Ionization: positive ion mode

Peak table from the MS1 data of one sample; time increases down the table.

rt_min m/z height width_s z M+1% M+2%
9.35 242.285 9.3e1 16 - - -
9.39 111.985 4.5e1 56 - - -
9.41 102.014 3.9e1 31 - - -
9.42 139.991 3.6e1 29 - - -
9.43 184.981 3.5e1 8 - - -
9.44 159.968 3.6e1 13 - - -
9.47 182.981 4.4e1 5 - - -
9.49 159.963 3.3e1 4 - - -
9.51 102.019 4.2e1 3 - - -
9.51 186.959 1.1e2 40 - - -
9.62 169.981 3.3e1 6 - - -
9.66 111.985 4.0e1 16 - - -
9.66 184.985 3.7e1 10 - - -
9.71 154.992 4.9e1 4 - - -
9.73 102.016 4.3e1 9 - - -
9.74 242.285 7.1e1 6 - - -
9.74 154.993 4.3e1 5 - - -
9.81 141.962 7.8e1 55 - - -
9.84 154.990 5.0e1 25 - - -
9.84 182.984 3.4e1 5 - - -
9.87 158.004 1.1e2 210 - - -
9.91 182.981 5.3e1 7 - - -
9.93 169.980 3.7e1 16 - - -
9.96 184.985 3.4e1 16 - - -
9.99 186.960 9.2e1 9 - - -
10.04 139.991 3.4e1 8 - - -
10.05 111.986 3.7e1 15 - - -
10.06 111.983 3.5e1 5 - - -
10.10 110.019 7.1e1 439 - - -
10.11 346.294 9.8e1 9 - - -
10.12 337.232 3.9e1 17 - - -
10.12 191.181 3.9e1 13 - - -
10.14 135.118 4.0e1 17 - - -
10.16 390.318 5.7e1 21 - - -
10.18 191.183 4.0e1 5 - - -
10.22 376.298 3.3e1 13 - - -
10.26 141.961 7.3e1 18 - - -
10.28 191.181 3.6e1 6 - - -
10.29 154.989 4.0e1 3 - - -
10.31 149.956 3.3e1 10 - - -
10.32 149.953 3.4e1 15 - - -
10.38 186.958 1.0e2 21 - - -
10.38 182.979 3.7e1 3 - - -
10.39 390.313 4.5e1 12 - - -
10.40 354.281 4.7e1 14 - - -
10.41 184.987 3.4e1 6 - - -
10.42 154.991 4.5e1 8 - - -
10.50 184.991 4.0e1 3 - - -
10.51 154.988 4.8e1 5 1 17 27
10.51 346.292 3.6e1 5 - - -
10.53 390.322 3.4e1 5 - - -
10.54 154.992 4.9e1 5 - - -
10.54 101.071 3.4e1 20 - - -
10.56 186.959 8.6e1 48 - - -
10.61 182.977 4.2e1 12 - - -
10.72 139.989 4.7e1 60 - - -
10.72 184.983 3.8e1 4 - - -
10.75 184.986 4.9e1 14 - - -
10.76 186.956 6.8e1 3 - - -
10.76 154.993 3.8e1 6 - - -
10.80 184.987 4.1e1 2 - - -
10.80 139.992 3.6e1 5 - - -
10.87 149.955 3.5e1 12 - - -
10.88 182.977 4.9e1 3 - - -
10.91 102.013 4.1e1 28 - - -
10.99 141.961 7.4e1 44 - - -
11.00 154.990 4.4e1 11 - - -
11.02 130.970 5.1e1 8 - - -
11.12 130.009 6.6e1 57 - - -
11.22 149.953 3.6e1 5 - - -
11.31 141.964 6.4e1 7 - - -
11.33 154.991 4.6e1 7 - - -
11.35 182.978 4.9e1 7 - - -
11.35 149.955 3.9e1 5 - - -
11.38 186.961 7.1e1 3 - - -
11.41 101.071 4.2e1 36 - - -
11.41 366.319 3.4e1 3 - - -
11.43 149.952 3.4e1 4 - - -
11.46 154.993 4.1e1 4 - - -
11.47 128.951 4.2e1 13 - - -
11.49 186.958 5.9e1 4 - - -
11.59 149.954 4.2e1 20 - - -
11.61 141.962 7.3e1 25 - - -
11.65 186.961 7.7e1 9 - - -
11.65 130.971 4.1e1 7 - - -
11.70 143.962 3.5e1 17 - - -
11.75 130.967 4.5e1 14 - - -
11.80 186.965 7.5e1 4 - - -
11.80 184.984 5.3e1 4 - - -
11.81 498.385 4.6e1 6 - - -
11.84 128.952 3.9e1 12 - - -
11.86 186.960 6.1e1 4 - - -
11.86 115.966 3.9e1 28 - - -
11.91 186.964 7.0e1 6 - - -
11.91 379.302 4.4e1 7 - - -
11.91 485.378 4.4e1 10 - - -
11.92 616.454 5.0e1 5 - - -
11.93 423.327 3.8e1 8 - - -
11.93 441.348 3.4e1 8 - - -
11.94 511.369 3.6e1 4 - - -
